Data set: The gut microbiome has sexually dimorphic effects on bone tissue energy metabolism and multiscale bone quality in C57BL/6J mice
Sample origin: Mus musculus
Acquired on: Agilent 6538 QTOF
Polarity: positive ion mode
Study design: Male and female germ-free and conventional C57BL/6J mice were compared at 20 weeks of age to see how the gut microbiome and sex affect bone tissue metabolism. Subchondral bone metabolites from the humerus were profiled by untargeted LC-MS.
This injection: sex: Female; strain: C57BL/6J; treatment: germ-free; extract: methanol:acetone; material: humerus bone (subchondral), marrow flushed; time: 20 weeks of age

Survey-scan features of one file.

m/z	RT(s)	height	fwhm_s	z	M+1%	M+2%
132.899	721	1.6e3	49	-	-	-
297.164	721	1.4e3	12	-	-	-
128.960	721	1.2e3	16	-	-	-
215.083	722	1.3e3	23	-	-	-
123.054	723	1.6e3	76	-	-	-
121.086	723	1.4e3	19	-	-	-
259.108	723	1.2e3	8	-	-	-
243.888	723	1.1e3	25	-	-	-
177.955	725	9.0e2	10	-	-	-
139.104	726	1.7e3	59	-	-	-
126.124	726	1.2e3	19	-	-	-
124.160	728	1.0e3	20	-	-	-
132.099	728	8.9e2	16	-	-	-
164.925	729	3.4e3	257	-	-	-
193.923	729	2.2e3	12	-	-	-
241.882	729	1.3e3	33	-	-	-
110.056	729	1.2e3	12	-	-	-
214.838	729	1.1e3	16	-	-	-
106.062	730	8.7e2	14	-	-	-
108.961	732	3.1e3	27	-	-	-
197.910	732	1.4e3	50	-	-	-
237.869	732	1.3e3	27	-	-	-
220.932	732	1.0e3	20	-	-	-
437.183	733	2.7e3	30	-	-	-
194.883	733	8.2e2	12	-	-	-
437.190	734	2.7e3	46	-	-	-
140.919	734	1.5e3	30	-	-	-
108.957	736	3.3e3	89	-	-	-
115.960	736	2.3e3	31	-	-	-
285.276	736	2.1e3	22	-	-	-
131.999	736	1.8e3	14	-	-	-
297.164	736	1.1e3	30	-	-	-
234.902	736	1.0e3	18	-	-	-
120.078	738	1.6e3	8	-	-	-
132.063	738	1.2e3	14	-	-	-
120.968	740	2.6e3	33	-	-	-
161.977	740	1.9e3	45	-	-	-
213.886	740	1.8e3	48	-	-	-
157.886	740	1.2e3	15	-	-	-
123.154	740	9.5e2	45	-	-	-
295.188	741	1.4e3	119	-	-	-
201.883	741	9.8e2	20	-	-	-
193.972	743	1.2e3	37	-	-	-
111.940	744	1.9e3	20	-	-	-
226.896	744	9.4e2	11	-	-	-
318.871	745	1.2e3	18	-	-	-
193.904	745	1.1e3	25	-	-	-
115.975	747	2.0e3	71	-	-	-
301.134	747	1.4e3	35	-	-	-
128.948	747	1.2e3	15	-	-	-
123.054	747	1.1e3	22	-	-	-
118.964	747	9.6e2	27	-	-	-
289.119	747	8.4e2	11	-	-	-
120.964	748	2.9e3	57	-	-	-
178.884	748	9.3e2	10	-	-	-
217.103	749	4.0e3	23	-	-	-
109.099	749	1.0e3	12	-	-	-
437.183	751	2.1e3	8	-	-	-
226.152	752	1.1e3	22	-	-	-
141.953	753	2.7e3	76	-	-	-
161.106	755	1.1e3	14	-	-	-
267.261	756	1.0e3	11	-	-	-
305.148	757	1.7e3	18	-	-	-
114.951	757	1.7e3	12	-	-	-
289.155	757	8.5e2	10	-	-	-
105.940	759	2.4e3	44	-	-	-
438.187	759	9.0e2	19	-	-	-
115.960	760	2.1e3	11	-	-	-
114.088	760	1.0e3	18	-	-	-
100.074	760	7.2e2	11	-	-	-
217.097	762	4.0e3	11	-	-	-
140.956	762	1.2e3	14	-	-	-
172.093	762	1.1e3	19	-	-	-
102.053	763	1.8e3	108	-	-	-
158.972	763	1.5e3	15	-	-	-
134.940	763	1.3e3	20	-	-	-
197.910	763	1.1e3	10	-	-	-
221.874	763	1.0e3	12	-	-	-
215.083	764	9.8e2	12	-	-	-
132.099	764	9.4e2	16	-	-	-
124.163	764	7.8e2	14	-	-	-
126.965	766	2.3e3	29	-	-	-
140.915	766	1.9e3	10	-	-	-
111.943	767	1.9e3	34	-	-	-
237.869	767	1.2e3	31	-	-	-
1521.952	767	9.5e2	16	-	-	-
132.899	768	8.2e2	10	-	-	-
120.078	770	1.4e3	25	-	-	-
204.889	771	1.3e3	10	-	-	-
241.877	771	1.3e3	18	-	-	-
193.991	771	1.1e3	26	-	-	-
128.948	771	1.1e3	15	-	-	-
177.955	772	1.4e3	38	-	-	-
120.968	774	2.6e3	11	-	-	-
285.276	775	2.9e3	30	-	-	-
114.951	775	1.7e3	10	-	-	-
140.919	775	1.5e3	20	-	-	-
297.164	775	1.2e3	10	-	-	-
134.891	777	2.3e3	29	-	-	-
265.881	777	1.2e3	16	-	-	-
166.128	778	1.8e3	23	-	-	-
102.940	778	1.7e3	29	-	-	-
256.902	778	1.4e3	37	-	-	-
99.998	778	9.0e2	11	-	-	-
305.154	779	1.8e3	42	-	-	-
123.154	779	8.5e2	12	-	-	-
197.910	781	1.5e3	15	-	-	-
136.996	781	1.2e3	38	-	-	-
243.882	782	1.2e3	14	-	-	-
323.221	782	9.4e2	7	-	-	-
291.187	782	8.2e2	10	-	-	-
110.941	783	1.8e3	148	-	-	-
215.119	783	1.5e3	12	-	-	-
295.188	783	1.4e3	12	-	-	-
213.886	783	1.3e3	19	-	-	-
105.940	785	1.5e3	20	-	-	-
193.972	785	1.2e3	29	-	-	-
132.063	786	1.4e3	5	-	-	-
221.874	786	1.1e3	20	-	-	-
123.054	787	1.5e3	37	-	-	-
120.968	790	2.7e3	11	-	-	-
114.088	790	1.0e3	14	-	-	-
140.915	792	1.5e3	12	-	-	-
173.076	792	1.1e3	10	-	-	-
139.002	793	1.2e3	10	-	-	-
122.946	793	1.2e3	14	-	-	-
324.886	793	9.0e2	8	-	-	-
193.928	794	1.4e3	19	-	-	-
245.127	794	8.9e2	14	-	-	-
100.928	796	1.7e3	25	-	-	-
139.104	796	1.3e3	8	-	-	-
120.078	796	1.1e3	14	-	-	-
123.154	796	8.3e2	16	-	-	-
120.964	797	2.7e3	23	-	-	-
134.887	797	2.1e3	15	-	-	-
285.271	797	2.0e3	18	-	-	-
220.932	797	1.4e3	8	-	-	-
106.062	797	1.1e3	10	-	-	-
166.133	797	1.1e3	8	-	-	-
137.106	800	3.7e3	90	-	-	-
193.923	800	2.0e3	41	-	-	-
214.136	801	2.3e3	79	-	-	-
262.918	801	1.5e3	34	-	-	-
243.888	802	1.5e3	20	-	-	-
124.012	804	1.7e3	29	-	-	-
175.915	804	1.7e3	10	-	-	-
126.961	805	2.1e3	23	-	-	-
130.155	805	1.4e3	31	-	-	-
200.852	805	1.4e3	22	-	-	-
100.953	807	6.3e3	72	-	-	-
297.164	807	1.0e3	5	-	-	-
105.940	808	1.7e3	8	-	-	-
140.919	808	1.3e3	11	-	-	-
282.856	808	1.2e3	20	-	-	-
161.977	809	1.9e3	25	-	-	-
305.154	809	1.6e3	33	-	-	-
239.234	809	1.2e3	25	-	-	-
193.928	811	1.4e3	10	-	-	-
294.896	811	1.1e3	42	-	-	-
110.056	811	1.0e3	11	-	-	-
118.964	813	8.3e2	15	-	-	-
114.914	816	2.5e3	22	-	-	-
102.123	816	1.7e3	11	-	-	-
1559.922	816	1.5e3	16	-	-	-
289.119	816	1.1e3	30	-	-	-
288.918	817	1.6e3	114	-	-	-
107.006	817	1.4e3	34	-	-	-
243.936	817	1.3e3	18	-	-	-
295.188	817	1.2e3	26	-	-	-
193.923	817	9.9e2	12	-	-	-
282.902	817	9.4e2	16	-	-	-
245.095	819	1.9e3	272	-	-	-
111.940	819	1.8e3	16	-	-	-
161.981	819	1.6e3	11	-	-	-
220.932	819	1.3e3	15	-	-	-
1521.955	819	1.2e3	75	-	-	-
297.164	820	1.2e3	18	-	-	-
174.143	822	2.8e3	49	-	-	-
301.134	822	2.0e3	75	-	-	-
141.953	822	2.0e3	14	-	-	-
140.915	822	1.4e3	18	-	-	-
160.176	822	1.2e3	23	-	-	-
215.083	822	1.2e3	11	-	-	-
123.007	822	1.1e3	14	-	-	-
246.900	822	9.5e2	18	-	-	-
132.899	822	9.0e2	25	-	-	-
305.239	822	7.5e2	12	-	-	-
139.104	823	1.5e3	19	-	-	-
166.128	823	1.4e3	15	-	-	-
161.977	824	1.9e3	11	-	-	-
158.976	824	1.4e3	15	-	-	-
102.127	826	2.0e3	161	-	-	-
115.975	826	2.0e3	29	-	-	-
197.910	826	1.2e3	12	-	-	-
126.062	826	1.1e3	11	-	-	-
256.902	828	1.7e3	20	-	-	-
193.972	828	1.4e3	35	-	-	-
157.886	828	1.3e3	12	-	-	-
240.958	828	1.1e3	8	-	-	-
141.957	832	2.0e3	53	-	-	-
177.955	832	1.1e3	25	-	-	-
134.940	832	9.7e2	31	-	-	-
114.955	834	2.3e3	53	-	-	-
221.874	834	1.2e3	11	-	-	-
217.103	835	5.0e3	68	-	-	-
174.148	835	2.1e3	14	-	-	-
133.924	836	1.3e3	56	-	-	-
102.940	836	1.2e3	15	-	-	-
173.076	836	1.1e3	5	-	-	-
102.088	836	1.0e3	11	-	-	-
166.128	838	1.5e3	15	-	-	-
110.056	838	1.4e3	33	-	-	-
126.997	838	1.2e3	16	-	-	-
231.905	839	3.2e3	46	-	-	-
220.932	841	1.6e3	7	-	-	-
295.188	841	1.2e3	22	-	-	-
121.086	841	1.2e3	10	-	-	-
114.951	842	1.8e3	10	-	-	-
161.101	842	1.1e3	15	-	-	-
132.099	843	1.2e3	52	-	-	-
118.964	843	7.8e2	11	-	-	-
243.936	846	1.5e3	22	-	-	-
111.943	846	1.4e3	19	-	-	-
106.062	846	9.0e2	10	-	-	-
158.972	847	1.6e3	15	-	-	-
262.918	847	1.2e3	15	-	-	-
126.062	847	9.8e2	7	-	-	-
285.276	849	2.4e3	67	-	-	-
215.119	849	1.8e3	131	-	-	-
215.083	849	1.4e3	26	-	-	-
120.949	849	1.1e3	15	-	-	-
160.180	850	7.8e2	10	-	-	-
116.973	851	1.0e3	10	-	-	-
130.155	853	1.6e3	78	-	-	-
301.140	853	1.5e3	11	-	-	-
324.886	853	1.2e3	12	-	-	-
100.928	854	1.9e3	38	-	-	-
116.928	856	1.5e3	117	-	-	-
197.910	856	1.2e3	29	-	-	-
220.932	857	1.6e3	19	-	-	-
132.063	857	1.6e3	75	-	-	-
177.955	857	1.3e3	27	-	-	-
297.164	857	1.1e3	40	-	-	-
193.991	857	9.3e2	16	-	-	-
134.940	858	1.4e3	16	-	-	-
140.919	860	1.6e3	18	-	-	-
108.080	861	2.0e3	12	-	-	-
113.939	861	8.9e2	8	-	-	-
114.088	865	1.8e3	31	-	-	-
120.968	866	2.5e3	14	-	-	-
123.966	866	2.4e3	12	-	-	-
289.119	866	1.3e3	8	-	-	-
262.918	868	1.5e3	56	-	-	-
106.062	868	1.2e3	56	-	-	-
295.188	868	1.2e3	11	-	-	-
123.139	868	1.1e3	11	-	-	-
108.957	869	3.1e3	78	-	-	-
250.174	869	1.4e3	14	-	-	-
218.915	869	1.0e3	15	-	-	-
305.239	869	9.1e2	16	-	-	-
193.928	871	1.5e3	8	-	-	-
102.940	871	1.4e3	14	-	-	-
137.962	872	2.8e3	83	-	-	-
120.964	872	2.3e3	8	-	-	-
141.953	872	2.1e3	29	-	-	-
126.961	872	2.0e3	18	-	-	-
111.940	873	1.7e3	18	-	-	-
111.943	875	1.2e3	10	-	-	-
296.882	875	1.1e3	18	-	-	-
437.190	877	1.5e3	15	-	-	-
140.919	877	9.6e2	7	-	-	-
217.103	879	3.6e3	18	-	-	-
200.901	881	1.2e3	26	-	-	-
100.953	883	5.5e3	142	-	-	-
102.940	883	1.5e3	12	-	-	-
270.912	883	1.2e3	26	-	-	-
194.879	883	9.4e2	10	-	-	-
234.902	883	8.7e2	8	-	-	-
353.263	884	2.4e3	147	-	-	-
114.951	884	1.7e3	19	-	-	-
126.997	884	1.3e3	27	-	-	-
193.972	886	1.8e3	19	-	-	-
193.991	886	1.5e3	27	-	-	-
108.080	888	2.5e3	14	-	-	-
132.099	888	1.1e3	19	-	-	-
108.961	890	2.4e3	29	-	-	-
120.964	890	2.0e3	23	-	-	-
126.965	890	1.6e3	14	-	-	-
116.973	891	1.4e3	18	-	-	-
134.940	892	1.7e3	16	-	-	-
100.085	892	9.2e2	7	-	-	-
120.078	894	1.1e3	12	-	-	-
120.968	895	2.5e3	22	-	-	-
162.916	895	1.8e3	52	-	-	-
193.928	895	1.4e3	33	-	-	-
130.982	895	1.2e3	12	-	-	-
256.902	896	1.4e3	29	-	-	-
239.234	896	1.0e3	23	-	-	-
136.996	898	2.6e3	44	-	-	-
236.851	898	1.2e3	18	-	-	-
285.276	899	3.4e3	12	-	-	-
305.148	899	1.6e3	11	-	-	-
177.955	899	1.3e3	31	-	-	-
217.097	901	4.4e3	63	-	-	-
198.909	901	1.6e3	189	-	-	-
193.923	901	1.5e3	15	-	-	-
158.959	901	1.3e3	27	-	-	-
152.901	903	2.0e3	49	-	-	-
437.190	903	2.0e3	14	-	-	-
114.951	905	1.6e3	18	-	-	-
243.936	906	8.4e2	8	-	-	-
381.291	907	1.5e3	178	-	-	-
173.076	909	9.6e2	18	-	-	-
301.134	911	1.6e3	34	-	-	-
100.074	911	1.5e3	18	-	-	-
110.974	911	1.3e3	11	-	-	-
319.219	911	9.7e2	18	-	-	-
224.909	911	8.2e2	11	-	-	-
162.123	913	1.0e3	12	-	-	-
132.099	914	1.4e3	44	-	-	-
132.063	915	1.9e3	50	-	-	-
102.951	915	1.8e3	31	-	-	-
220.932	915	1.6e3	37	-	-	-
250.174	915	1.1e3	42	-	-	-
124.986	915	9.4e2	12	-	-	-
120.952	917	1.4e3	22	-	-	-
295.188	917	1.1e3	20	-	-	-
148.906	920	2.0e3	154	-	-	-
1521.955	920	1.1e3	123	-	-	-
120.964	921	2.9e3	12	-	-	-
215.083	921	1.9e3	29	-	-	-
270.912	921	1.1e3	19	-	-	-
138.961	921	1.1e3	20	-	-	-
160.176	921	9.6e2	12	-	-	-
100.956	922	5.0e3	10	-	-	-
141.957	922	2.3e3	29	-	-	-
296.888	922	1.5e3	41	-	-	-
137.000	925	2.0e3	18	-	-	-
230.884	925	1.7e3	38	-	-	-
267.113	925	1.2e3	15	-	-	-
437.183	926	1.6e3	25	-	-	-
236.851	926	1.1e3	12	-	-	-
148.110	929	1.4e3	37	-	-	-
217.097	930	4.0e3	20	-	-	-
297.164	930	1.4e3	10	-	-	-
201.883	930	1.2e3	19	-	-	-
137.102	932	2.4e3	14	-	-	-
120.968	932	2.3e3	5	-	-	-
162.123	932	1.6e3	14	-	-	-
111.943	932	1.5e3	33	-	-	-
246.906	932	1.4e3	16	-	-	-
141.953	933	2.4e3	16	-	-	-
126.961	933	2.2e3	8	-	-	-
105.940	933	1.8e3	69	-	-	-
106.062	933	1.1e3	26	-	-	-
234.902	935	1.2e3	8	-	-	-
139.104	935	1.2e3	10	-	-	-
146.077	935	1.0e3	5	-	-	-
100.956	936	3.9e3	11	-	-	-
123.054	936	2.2e3	75	-	-	-
164.992	936	1.1e3	14	-	-	-
134.940	936	9.5e2	14	-	-	-
262.918	937	1.2e3	12	-	-	-
288.918	937	9.8e2	8	-	-	-
130.982	937	8.8e2	7	-	-	-
126.124	939	1.8e3	10	-	-	-
183.971	939	1.2e3	29	-	-	-
305.154	940	2.3e3	14	-	-	-
158.972	940	1.9e3	31	-	-	-
137.126	940	1.1e3	10	-	-	-
116.928	941	1.9e3	25	-	-	-
133.924	941	1.9e3	74	-	-	-
114.955	941	1.8e3	41	-	-	-
126.997	941	1.5e3	31	-	-	-
137.106	943	2.4e3	87	-	-	-
204.884	944	1.9e3	12	-	-	-
126.062	944	1.5e3	15	-	-	-
217.103	945	5.4e3	123	-	-	-
126.961	945	1.7e3	18	-	-	-
194.879	945	8.1e2	10	-	-	-
102.940	947	1.9e3	42	-	-	-
140.919	948	1.6e3	46	-	-	-
162.916	948	1.2e3	46	-	-	-
112.987	948	1.0e3	20	-	-	-
110.974	950	1.6e3	23	-	-	-
114.951	951	2.0e3	22	-	-	-
158.959	951	1.3e3	15	-	-	-
130.155	954	1.2e3	20	-	-	-
128.948	954	1.1e3	8	-	-	-
102.951	955	1.7e3	14	-	-	-
250.174	955	1.3e3	14	-	-	-
296.882	956	1.5e3	26	-	-	-
437.190	958	1.8e3	48	-	-	-
139.002	958	1.5e3	56	-	-	-
177.955	958	1.3e3	30	-	-	-
120.968	959	3.6e3	18	-	-	-
123.007	959	1.1e3	10	-	-	-
193.991	960	1.8e3	64	-	-	-
240.958	960	1.6e3	37	-	-	-
168.951	960	1.5e3	15	-	-	-
